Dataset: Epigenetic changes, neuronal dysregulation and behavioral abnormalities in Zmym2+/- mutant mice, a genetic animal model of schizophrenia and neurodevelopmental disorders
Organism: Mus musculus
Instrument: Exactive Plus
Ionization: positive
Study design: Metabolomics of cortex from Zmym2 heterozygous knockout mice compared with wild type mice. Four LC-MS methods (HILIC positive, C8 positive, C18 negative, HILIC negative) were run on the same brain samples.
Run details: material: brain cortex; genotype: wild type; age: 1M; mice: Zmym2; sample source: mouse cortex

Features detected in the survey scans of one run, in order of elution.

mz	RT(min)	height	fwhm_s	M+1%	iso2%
721.596	9.76	8.7e4	6	-	-
601.518	9.76	5.8e5	3	39	-
596.563	9.76	2.4e5	3	55	-
654.568	9.76	9.5e4	5	-	-
730.618	9.76	9.2e4	6	-	-
382.301	9.76	7.4e4	4	-	-
581.552	9.77	4.1e5	3	40	-
844.608	9.77	3.3e5	6	54	-
651.534	9.77	2.4e5	4	-	-
610.578	9.77	1.7e5	4	45	-
426.320	9.77	1.3e5	4	-	-
907.622	9.77	8.6e4	5	-	-
769.559	9.77	7.9e4	8	-	-
598.578	9.77	1.2e5	4	42	-
830.606	9.77	1.2e5	5	-	-
603.534	9.78	5.8e5	4	40	11
646.578	9.78	1.7e5	3	41	-
921.648	9.78	1.5e5	3	-	-
851.642	9.78	1.2e5	3	-	-
660.594	9.78	8.1e4	2	-	-
612.594	9.78	2.1e5	4	38	-
563.542	9.78	1.0e5	3	-	-
624.237	9.78	1.0e5	3	-	-
858.681	9.78	1.0e5	6	-	-
340.293	9.78	9.4e4	3	-	-
866.591	9.78	8.0e4	5	-	-
389.306	9.78	7.3e4	2	-	-
617.492	9.78	7.3e4	2	-	-
903.655	9.78	1.8e5	3	71	-
656.597	9.78	1.5e5	3	52	-
878.667	9.78	7.9e4	2	-	-
569.434	9.79	1.1e5	9	-	-
998.291	9.79	8.8e4	3	93	89
920.645	9.79	2.4e5	3	-	-
892.681	9.79	9.1e4	3	-	-
635.618	9.79	7.4e4	4	-	-
584.453	9.79	7.2e4	4	-	-
553.461	9.80	3.3e5	10	43	-
653.550	9.80	1.3e5	3	-	-
816.691	9.80	6.8e5	5	-	-
828.589	9.81	2.6e5	4	52	-
252.046	9.81	2.1e5	10	-	-
745.595	9.81	1.4e5	5	-	-
577.482	9.81	1.2e5	13	-	-
850.571	9.81	1.1e5	5	62	-
684.593	9.81	9.7e4	3	-	-
691.507	9.81	9.5e4	3	-	-
670.578	9.82	2.8e5	3	63	-
836.635	9.82	1.8e5	2	55	-
825.659	9.82	1.4e5	4	-	-
686.440	9.82	8.6e4	10	-	-
675.534	9.82	3.8e5	3	55	-
744.591	9.82	2.6e5	5	-	-
817.695	9.82	2.5e5	4	36	-
780.669	9.82	2.0e5	4	-	-
556.531	9.82	1.0e5	8	-	-
922.771	9.83	1.0e5	5	-	-
288.922	9.83	8.5e4	9	-	-
854.650	9.83	7.4e4	2	-	-
781.673	9.83	1.1e5	5	-	-
696.504	9.83	8.3e4	25	-	-
804.265	9.83	8.1e4	5	-	-
685.518	9.83	8.1e4	3	-	-
949.624	9.83	7.6e4	2	-	-
226.952	9.84	1.0e5	10	-	-
732.649	9.84	9.5e4	5	51	-
800.619	9.85	2.6e5	5	52	-
794.610	9.85	1.0e5	5	-	-
824.699	9.85	5.7e5	3	52	-
864.647	9.85	3.9e5	5	53	-
605.550	9.85	3.6e5	4	-	-
908.651	9.85	3.4e5	3	60	-
604.603	9.85	2.8e5	4	49	-
952.615	9.85	2.2e5	2	45	-
677.549	9.85	2.1e5	3	43	-
805.652	9.85	1.6e5	4	-	-
660.569	9.85	9.3e4	2	-	-
711.533	9.85	8.9e4	3	-	-
596.490	9.85	8.7e4	67	-	-
655.568	9.85	7.2e4	6	-	-
627.533	9.86	2.3e5	4	36	-
622.578	9.86	2.2e5	3	49	-
623.560	9.86	1.5e5	3	-	-
484.437	9.86	9.9e4	9	-	-
695.559	9.87	5.1e5	3	42	-
804.649	9.87	3.5e5	3	-	-
586.542	9.87	2.2e5	19	-	-
606.554	9.87	1.9e5	3	-	-
430.390	9.87	1.1e5	248	-	-
342.309	9.87	9.4e4	5	-	-
826.707	9.87	7.3e4	4	-	-
690.604	9.87	7.6e5	3	54	12
339.290	9.87	4.6e5	4	24	-
572.526	9.87	4.2e5	7	34	-
704.620	9.87	2.8e5	3	66	-
672.594	9.87	2.3e5	4	-	-
854.683	9.87	1.7e5	2	-	-
636.594	9.87	1.6e5	3	49	-
686.610	9.87	1.1e5	4	-	-
554.481	9.87	9.8e4	10	-	-
598.469	9.87	8.5e4	15	-	-
643.598	9.87	8.4e4	4	-	-
299.258	9.87	8.2e4	42	-	-
430.354	9.87	8.1e4	9	-	-
759.654	9.87	7.4e4	9	-	-
912.645	9.88	2.8e5	3	57	-
848.168	9.88	1.9e5	3	-	-
744.636	9.88	1.5e5	6	58	-
890.665	9.88	9.1e4	2	-	-
607.566	9.88	8.8e4	4	-	-
514.448	9.88	7.9e4	20	-	-
467.411	9.88	7.6e4	65	-	-
528.463	9.88	7.3e4	4	-	-
681.615	9.88	7.3e4	4	-	-
772.666	9.88	7.2e4	6	-	-
789.685	9.88	5.6e5	3	54	-
756.635	9.88	1.9e5	3	54	-
851.745	9.88	1.2e5	3	-	-
383.352	9.88	1.2e5	8	-	-
934.630	9.88	1.1e5	4	-	-
458.385	9.88	9.1e4	21	-	-
638.608	9.88	8.8e4	4	-	-
785.670	9.88	8.3e4	11	-	-
441.358	9.88	7.2e4	3	-	-
386.327	9.88	7.2e4	22	-	-
935.654	9.89	5.8e5	4	51	15
918.662	9.89	4.8e5	4	69	16
666.641	9.89	4.7e5	3	41	12
855.691	9.89	2.6e5	3	51	-
632.625	9.89	1.9e5	3	-	-
926.662	9.89	1.9e5	1	-	-
782.569	9.89	1.7e5	17	72	-
929.637	9.89	1.7e5	3	68	-
962.689	9.89	1.4e5	4	67	-
361.274	9.89	1.4e5	3	-	-
660.594	9.89	1.3e5	3	61	-
526.448	9.89	1.2e5	71	-	-
839.704	9.89	1.2e5	3	-	-
673.598	9.89	1.1e5	4	-	-
444.369	9.89	8.9e4	6	-	-
806.571	9.89	8.3e4	20	-	-
388.343	9.89	8.3e4	17	-	-
747.613	9.89	8.3e4	5	-	-
600.520	9.89	8.2e4	7	-	-
986.650	9.89	8.1e4	3	-	-
848.667	9.89	7.8e4	3	-	-
624.521	9.89	7.3e4	9	-	-
706.684	9.89	1.3e5	3	-	-
453.395	9.89	1.0e5	8	-	-
469.391	9.89	7.2e4	32	-	-
646.577	9.90	2.4e5	3	61	-
582.510	9.90	7.3e4	190	-	-
453.358	9.90	7.7e4	7	-	-
598.542	9.91	1.6e5	10	-	-
770.608	9.91	7.6e4	4	-	-
686.585	9.92	1.5e5	5	62	-
751.565	9.92	7.9e4	2	-	-
409.331	9.92	7.5e4	246	-	-
774.639	9.92	3.4e5	3	-	-
825.624	9.93	9.3e4	3	-	-
876.692	9.94	7.2e5	5	63	20
732.591	9.94	6.3e5	3	54	21
775.642	9.94	1.6e5	4	-	-
855.715	9.94	1.6e5	4	-	-
439.379	9.94	1.2e5	19	-	-
754.574	9.94	1.2e5	3	-	-
482.494	9.94	8.9e4	4	-	-
671.560	9.94	5.5e5	4	-	-
666.604	9.94	4.2e5	5	49	12
662.543	9.94	2.1e5	6	29	-
800.699	9.94	1.8e5	4	-	-
680.620	9.94	1.7e5	6	45	-
465.468	9.94	1.1e5	4	-	-
824.619	9.94	1.0e5	3	-	-
687.534	9.94	8.3e4	3	-	-
798.637	9.94	1.1e5	5	49	-
599.544	9.94	7.4e4	11	-	-
822.681	9.95	4.1e5	3	48	17
672.564	9.95	2.4e5	4	-	-
677.514	9.95	1.3e5	4	-	-
603.497	9.95	8.8e4	7	-	-
624.630	9.95	8.6e4	4	-	-
832.615	9.95	8.1e4	5	-	-
646.612	9.95	7.2e4	3	-	-
661.540	9.96	5.1e5	5	-	-
793.617	9.96	8.5e4	3	-	-
830.606	9.97	2.7e5	3	59	-
868.682	9.98	3.5e5	5	62	22
936.619	9.98	3.1e5	4	63	23
852.590	9.98	1.5e5	3	48	-
612.557	9.98	9.8e4	24	-	-
827.702	9.99	1.6e5	3	-	-
914.636	9.99	1.4e5	3	51	-
790.678	9.99	3.1e5	3	49	16
894.657	9.99	2.0e5	3	-	-
930.603	9.99	9.1e4	3	-	-
802.571	10.00	3.9e5	5	-	-
770.651	10.00	1.3e5	7	-	-
811.641	10.00	1.3e5	3	-	-
887.550	10.00	1.1e5	5	-	-
